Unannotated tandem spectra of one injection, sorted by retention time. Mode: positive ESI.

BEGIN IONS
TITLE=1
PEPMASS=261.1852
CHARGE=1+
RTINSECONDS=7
116.054 69
142.874 59
149.025 651
205.125 92
261.185 999
END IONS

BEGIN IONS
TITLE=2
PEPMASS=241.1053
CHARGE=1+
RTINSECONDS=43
81.071 71
85.066 60
95.050 99
99.044 124
109.065 101
123.081 66
135.081 67
155.093 98
165.093 69
181.049 91
193.138 89
195.125 80
223.098 70
241.105 999
END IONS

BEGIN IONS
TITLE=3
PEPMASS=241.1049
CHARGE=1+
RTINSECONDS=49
84.960 84
95.050 90
99.044 102
109.065 53
123.081 62
157.017 73
165.093 51
167.072 61
175.028 72
179.070 73
181.049 51
193.141 80
223.096 63
241.105 999
END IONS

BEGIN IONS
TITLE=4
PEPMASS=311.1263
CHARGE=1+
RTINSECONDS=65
84.960 155
114.092 134
188.059 93
198.044 134
216.054 999
217.058 87
234.065 246
END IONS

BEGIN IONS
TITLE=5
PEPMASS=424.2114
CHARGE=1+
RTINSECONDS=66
84.960 69
198.047 155
216.054 999
217.057 91
234.065 282
311.128 422
312.131 66
329.144 55
END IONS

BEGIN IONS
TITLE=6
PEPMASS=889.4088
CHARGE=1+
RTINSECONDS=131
111.044 63
187.111 44
193.086 87
217.122 42
247.133 170
265.116 45
265.143 999
266.147 171
END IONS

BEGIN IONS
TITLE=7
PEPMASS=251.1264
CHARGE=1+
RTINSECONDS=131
85.065 63
93.070 42
95.050 64
95.086 39
99.044 63
107.049 43
107.086 47
109.065 57
123.081 68
135.081 38
175.112 66
211.076 46
233.117 42
251.125 999
END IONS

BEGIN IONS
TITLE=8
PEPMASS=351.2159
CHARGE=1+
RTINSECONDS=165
99.044 252
107.086 149
109.065 176
123.080 163
125.096 195
149.096 188
153.091 139
167.107 155
183.101 160
195.102 166
209.117 147
293.179 186
333.211 164
351.220 999
END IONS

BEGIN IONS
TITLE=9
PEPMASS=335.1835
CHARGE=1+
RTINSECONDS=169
93.071 36
95.051 36
99.044 53
107.086 42
109.065 60
111.082 31
123.081 42
125.096 42
127.039 34
127.075 34
145.086 36
149.098 32
251.125 51
335.182 999
END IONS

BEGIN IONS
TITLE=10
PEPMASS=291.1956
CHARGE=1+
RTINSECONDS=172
85.065 584
95.086 717
99.044 938
107.086 799
109.065 766
123.081 879
125.096 742
127.112 867
135.081 629
139.039 724
147.117 593
149.096 599
163.112 659
291.200 999
END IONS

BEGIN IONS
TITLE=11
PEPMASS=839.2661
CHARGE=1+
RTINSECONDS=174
81.034 44
151.039 633
152.042 52
169.049 96
181.049 999
182.053 102
185.081 64
199.060 48
275.091 108
295.081 48
END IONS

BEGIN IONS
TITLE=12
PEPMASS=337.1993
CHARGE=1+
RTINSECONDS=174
95.050 81
95.086 53
99.044 107
107.086 65
109.065 94
111.081 66
123.081 81
125.096 85
127.076 50
135.080 63
137.096 50
149.096 51
153.091 84
337.198 999
END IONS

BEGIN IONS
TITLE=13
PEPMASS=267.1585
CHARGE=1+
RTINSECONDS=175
99.044 679
107.086 356
109.065 350
123.081 431
125.060 474
145.101 373
163.112 336
181.122 362
191.107 339
209.117 596
231.138 334
249.116 465
249.152 438
267.161 999
END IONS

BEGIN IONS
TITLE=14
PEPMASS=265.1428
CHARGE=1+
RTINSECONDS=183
93.070 280
95.050 348
99.044 486
107.086 296
109.065 290
119.086 274
121.065 250
123.081 283
135.080 260
145.101 260
191.106 260
231.138 307
249.152 352
265.142 999
END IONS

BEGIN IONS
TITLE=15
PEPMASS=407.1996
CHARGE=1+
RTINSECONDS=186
93.070 62
95.050 61
95.086 58
99.044 95
107.086 71
109.065 90
123.081 86
125.096 88
153.091 59
165.091 58
251.125 94
389.191 88
391.209 67
407.202 999
END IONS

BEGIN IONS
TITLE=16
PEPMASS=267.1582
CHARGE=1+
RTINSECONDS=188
95.086 321
99.044 510
105.034 378
109.065 308
123.081 413
123.117 373
151.075 632
152.083 533
166.062 377
183.102 321
191.107 327
209.117 384
249.152 371
267.157 999
END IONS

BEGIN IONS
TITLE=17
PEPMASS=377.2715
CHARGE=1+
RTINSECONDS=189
93.070 817
95.086 849
99.044 984
107.086 892
109.065 999
109.102 741
111.081 616
119.086 653
121.101 790
123.081 664
125.096 971
127.076 676
133.101 647
135.080 629
END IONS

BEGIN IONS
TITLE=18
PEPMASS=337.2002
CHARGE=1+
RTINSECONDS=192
95.051 96
95.086 77
99.044 102
107.086 85
109.065 110
111.081 84
123.081 84
125.096 82
135.081 68
149.096 69
153.091 64
165.091 61
319.194 64
337.198 999
END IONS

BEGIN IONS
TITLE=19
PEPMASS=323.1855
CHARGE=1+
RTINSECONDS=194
93.070 136
95.050 149
95.086 142
99.044 282
107.050 149
107.086 157
109.065 204
123.081 172
125.096 133
135.080 161
153.091 162
163.112 194
181.050 154
323.183 999
END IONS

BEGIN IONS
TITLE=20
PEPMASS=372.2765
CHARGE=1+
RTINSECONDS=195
95.086 478
99.044 999
107.086 566
109.065 551
109.101 456
123.081 507
125.096 614
127.075 440
131.049 431
135.081 588
137.096 403
273.185 588
291.200 891
311.226 465
END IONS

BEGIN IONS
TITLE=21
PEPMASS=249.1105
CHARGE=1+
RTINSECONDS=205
81.070 100
85.065 119
93.070 158
99.044 145
105.070 104
107.086 121
109.065 142
123.081 115
131.086 112
133.101 125
145.101 133
149.096 116
163.112 98
249.114 999
END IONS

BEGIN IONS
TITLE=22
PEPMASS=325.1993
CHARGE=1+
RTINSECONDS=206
83.050 554
93.070 534
95.086 651
97.065 549
99.044 848
107.086 629
109.065 650
111.081 518
123.081 938
125.096 690
127.112 542
135.080 523
183.102 999
267.159 581
END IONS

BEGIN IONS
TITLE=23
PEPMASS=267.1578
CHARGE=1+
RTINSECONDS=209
85.065 496
93.070 585
95.086 657
97.065 534
99.044 865
107.086 680
109.065 545
121.101 692
123.081 578
181.122 619
191.107 558
209.117 577
249.152 674
267.162 999
END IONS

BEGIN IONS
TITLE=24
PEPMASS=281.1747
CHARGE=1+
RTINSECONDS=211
81.071 440
95.050 445
99.045 711
107.050 558
107.086 441
109.065 482
123.081 428
127.112 999
137.096 406
155.107 625
177.091 514
245.154 526
263.168 485
281.178 619
END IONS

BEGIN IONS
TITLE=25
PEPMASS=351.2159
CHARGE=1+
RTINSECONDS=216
93.070 155
95.086 125
99.044 190
101.060 122
107.086 181
109.065 132
121.101 122
123.081 145
149.096 140
183.102 177
209.117 135
293.174 204
333.205 188
351.214 999
END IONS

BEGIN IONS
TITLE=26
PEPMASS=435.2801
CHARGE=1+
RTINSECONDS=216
95.086 28
99.044 31
107.086 33
109.065 33
109.101 48
125.096 45
155.107 29
167.070 59
173.117 47
181.049 31
335.182 46
377.231 59
417.263 50
435.278 999
END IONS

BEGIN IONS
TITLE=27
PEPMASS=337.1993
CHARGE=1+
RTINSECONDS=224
81.070 61
93.070 77
95.050 63
95.086 85
99.045 85
107.086 103
109.065 92
123.081 78
125.096 90
149.096 61
151.075 75
153.091 67
167.070 65
337.198 999
END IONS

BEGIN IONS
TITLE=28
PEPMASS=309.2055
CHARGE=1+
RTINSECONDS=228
93.070 591
95.086 543
99.044 999
99.081 557
107.086 840
109.065 610
109.101 709
123.081 843
125.096 895
127.112 734
149.096 526
205.122 599
291.195 861
309.209 796
END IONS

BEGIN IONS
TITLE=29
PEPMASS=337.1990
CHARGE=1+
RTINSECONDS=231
81.070 63
93.070 78
95.050 66
95.086 102
99.044 72
107.086 93
109.065 80
123.081 67
125.096 94
127.112 54
133.101 59
135.080 56
153.091 64
337.198 999
END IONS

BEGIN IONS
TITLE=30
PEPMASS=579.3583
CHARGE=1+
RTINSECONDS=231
93.070 52
95.050 56
99.044 48
107.086 54
109.065 59
123.081 55
125.096 94
135.081 50
167.070 64
191.071 54
463.267 69
465.286 49
521.310 46
579.352 999
END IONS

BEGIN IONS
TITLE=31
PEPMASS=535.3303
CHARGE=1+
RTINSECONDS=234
95.050 39
99.044 40
107.086 50
109.065 39
123.081 35
125.096 70
137.060 70
213.111 37
309.166 45
335.182 34
419.243 57
477.285 50
517.319 55
535.328 999
END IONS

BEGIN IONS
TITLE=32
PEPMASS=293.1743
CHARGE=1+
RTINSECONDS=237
81.070 484
93.070 467
95.086 604
99.044 789
99.081 774
107.086 707
109.065 496
119.086 456
123.081 611
125.060 458
147.117 478
149.096 517
275.205 462
293.177 999
END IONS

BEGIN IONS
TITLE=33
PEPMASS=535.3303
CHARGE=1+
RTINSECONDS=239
95.050 39
95.086 44
99.044 38
107.086 53
123.081 42
125.096 75
137.060 51
309.167 48
335.183 45
379.209 46
419.243 46
477.284 47
517.321 41
535.328 999
END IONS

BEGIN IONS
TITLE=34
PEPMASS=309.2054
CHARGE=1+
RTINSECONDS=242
81.070 610
93.070 599
95.086 710
99.044 999
99.081 627
107.086 810
109.065 601
109.101 544
123.081 797
125.096 825
133.101 559
135.080 533
291.200 882
309.209 618
END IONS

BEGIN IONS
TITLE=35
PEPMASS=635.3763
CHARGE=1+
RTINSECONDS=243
79.055 81
81.070 88
93.071 95
95.050 97
95.086 97
99.045 81
107.086 114
109.065 89
123.081 120
125.096 161
153.091 91
189.113 86
227.127 144
635.378 999
END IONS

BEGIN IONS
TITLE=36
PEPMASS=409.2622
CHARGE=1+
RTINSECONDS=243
83.050 312
93.070 356
95.050 304
95.086 374
99.044 510
101.060 364
107.086 527
109.065 439
109.101 367
123.081 482
125.096 563
127.112 385
149.096 340
409.263 999
END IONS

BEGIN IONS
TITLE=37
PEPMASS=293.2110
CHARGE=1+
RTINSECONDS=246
81.070 332
93.070 391
95.050 496
95.086 436
99.081 351
107.086 409
109.101 322
123.081 337
127.112 321
149.096 364
151.112 646
163.112 317
209.117 634
293.215 999
END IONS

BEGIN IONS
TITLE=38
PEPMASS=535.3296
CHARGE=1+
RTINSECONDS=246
93.070 48
95.086 49
99.045 55
107.086 69
109.065 50
123.081 56
125.096 89
135.081 45
137.060 59
149.096 45
335.182 68
419.244 46
477.283 63
535.328 999
END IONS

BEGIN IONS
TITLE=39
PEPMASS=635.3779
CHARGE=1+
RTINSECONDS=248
83.050 98
93.070 104
95.050 106
95.086 110
107.086 134
109.101 106
123.081 114
125.096 187
149.096 100
189.113 136
227.127 185
251.125 101
419.241 106
635.378 999
END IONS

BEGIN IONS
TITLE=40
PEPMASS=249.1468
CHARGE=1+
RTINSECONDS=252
81.070 177
93.070 239
95.086 176
99.044 144
107.086 215
109.065 156
121.065 249
125.097 165
135.081 183
145.101 153
149.096 147
153.091 199
233.154 249
249.150 999
END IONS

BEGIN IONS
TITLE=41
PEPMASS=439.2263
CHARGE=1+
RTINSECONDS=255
81.070 100
93.070 109
95.050 100
95.086 156
99.045 84
107.086 123
109.065 96
109.102 111
123.081 91
125.096 121
149.096 84
211.094 112
227.128 99
439.228 999
END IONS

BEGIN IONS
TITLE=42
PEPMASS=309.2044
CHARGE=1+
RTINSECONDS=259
95.086 547
99.044 999
105.070 523
107.050 548
107.086 667
109.065 558
123.081 592
125.096 590
133.065 558
137.060 650
162.068 711
193.122 530
291.200 718
309.209 791
END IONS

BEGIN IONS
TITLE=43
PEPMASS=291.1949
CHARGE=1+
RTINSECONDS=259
81.070 719
93.070 707
95.086 749
99.045 999
107.086 874
109.065 840
119.086 720
121.101 735
123.081 778
135.080 738
149.096 900
151.112 652
273.189 700
275.205 899
END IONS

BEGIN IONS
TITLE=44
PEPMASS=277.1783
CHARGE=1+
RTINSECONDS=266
81.070 243
91.055 203
93.070 241
95.086 273
99.044 163
105.070 239
107.086 250
109.065 210
121.101 210
125.096 217
133.101 184
149.132 178
233.134 185
277.180 999
END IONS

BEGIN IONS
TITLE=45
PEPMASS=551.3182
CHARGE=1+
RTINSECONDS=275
81.071 519
93.070 560
95.086 725
97.102 485
99.045 729
107.086 752
109.065 597
123.081 572
125.096 999
149.096 564
184.073 503
189.115 501
193.121 509
227.131 575
END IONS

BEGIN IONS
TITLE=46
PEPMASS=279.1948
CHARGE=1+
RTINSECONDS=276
81.070 999
93.070 677
95.086 971
99.081 471
107.086 749
109.065 815
109.101 715
111.081 478
119.086 457
121.101 660
125.060 714
127.112 691
133.101 411
135.117 510
END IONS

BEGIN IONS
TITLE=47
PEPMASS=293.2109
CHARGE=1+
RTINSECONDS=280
81.070 811
93.070 770
95.050 587
95.086 771
99.081 668
107.086 760
109.102 592
119.086 550
121.101 664
125.096 639
133.101 663
151.112 999
163.112 613
275.200 820
END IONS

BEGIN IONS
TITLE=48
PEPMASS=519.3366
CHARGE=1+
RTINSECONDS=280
81.071 55
93.070 50
95.050 47
95.086 88
107.086 82
109.065 57
109.101 62
119.086 49
123.081 59
125.096 97
135.081 49
149.096 62
461.291 46
519.334 999
END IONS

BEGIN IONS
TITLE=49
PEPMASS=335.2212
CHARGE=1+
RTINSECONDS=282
81.070 242
93.070 287
95.086 292
107.086 343
109.101 243
119.086 208
121.101 211
123.081 223
125.096 359
136.052 341
151.112 216
245.070 268
317.216 220
335.225 999
END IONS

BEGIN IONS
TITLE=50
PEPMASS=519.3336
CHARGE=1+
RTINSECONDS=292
81.070 62
93.070 65
95.086 83
107.086 88
109.065 58
109.102 63
119.086 51
121.101 53
123.081 46
125.096 94
137.060 47
149.096 53
184.073 78
519.332 999
END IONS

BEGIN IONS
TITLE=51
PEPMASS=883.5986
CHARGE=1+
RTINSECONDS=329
81.070 14
93.070 12
95.086 16
107.086 16
109.065 9
109.102 14
119.086 9
121.101 10
123.081 9
125.096 18
133.101 10
151.111 9
227.127 18
883.596 999
END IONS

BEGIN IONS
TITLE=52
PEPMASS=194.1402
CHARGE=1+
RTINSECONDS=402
85.077 446
97.077 407
109.076 456
110.072 694
111.092 736
112.087 999
124.087 347
136.087 915
138.103 352
149.082 525
151.100 450
153.113 603
177.114 647
194.143 880
END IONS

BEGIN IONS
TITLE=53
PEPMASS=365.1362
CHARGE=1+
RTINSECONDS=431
122.977 17
152.964 15
158.965 18
365.136 999
END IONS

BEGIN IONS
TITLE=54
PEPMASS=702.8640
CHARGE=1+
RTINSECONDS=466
90.977 380
158.964 493
226.951 999
227.954 42
294.939 74
362.926 186
430.913 60
END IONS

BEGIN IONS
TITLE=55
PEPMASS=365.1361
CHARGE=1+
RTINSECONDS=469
90.977 180
116.973 32
191.140 26
206.930 30
220.936 52
224.939 35
243.101 38
250.825 29
289.834 43
300.828 35
320.922 44
332.820 31
338.810 124
365.136 999
END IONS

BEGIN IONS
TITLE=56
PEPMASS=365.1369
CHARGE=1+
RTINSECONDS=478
84.961 56
90.977 292
206.933 39
218.043 34
220.937 65
224.941 39
233.036 33
252.807 33
272.882 36
310.851 38
318.929 43
338.809 131
343.885 60
365.135 999
END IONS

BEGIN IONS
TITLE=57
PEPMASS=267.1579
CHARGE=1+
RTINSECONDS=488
84.961 65
99.045 190
109.066 64
167.108 62
197.014 60
209.120 201
216.891 692
220.909 164
234.905 330
243.892 89
244.886 969
245.891 146
249.149 82
267.156 999
END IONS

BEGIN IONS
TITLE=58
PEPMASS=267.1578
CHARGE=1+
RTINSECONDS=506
99.045 196
109.066 60
121.103 52
123.082 66
149.098 53
167.108 67
209.120 174
216.891 469
220.908 63
234.902 273
244.886 999
245.890 116
249.152 143
267.156 970
END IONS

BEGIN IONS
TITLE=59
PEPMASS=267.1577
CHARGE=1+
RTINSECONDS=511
81.071 48
99.045 156
107.087 49
109.066 81
123.082 50
135.081 45
209.120 164
216.891 360
231.141 58
234.902 214
244.886 718
245.891 106
249.152 122
267.156 999
END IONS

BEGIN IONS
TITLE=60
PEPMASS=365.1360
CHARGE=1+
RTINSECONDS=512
90.978 175
133.103 56
214.197 51
315.889 60
365.135 999
END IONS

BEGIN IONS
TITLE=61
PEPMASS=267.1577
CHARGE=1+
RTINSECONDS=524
81.071 50
95.087 46
99.045 159
149.098 56
167.108 43
191.109 47
209.120 148
216.891 303
231.139 63
234.901 180
244.885 636
245.890 104
249.151 114
267.157 999
END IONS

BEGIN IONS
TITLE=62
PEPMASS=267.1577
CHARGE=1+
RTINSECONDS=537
99.046 147
107.086 108
109.066 60
109.102 57
123.082 98
167.109 68
191.108 56
209.120 173
216.891 295
231.140 105
234.905 186
244.886 512
249.153 147
267.157 999
END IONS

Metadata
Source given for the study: environmental samples
Instrument: Q-Exactive
Preparation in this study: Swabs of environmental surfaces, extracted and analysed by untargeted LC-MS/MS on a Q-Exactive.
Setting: human habitat
Material: environmental swab
Data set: MS Human Habitat Group 2
Repository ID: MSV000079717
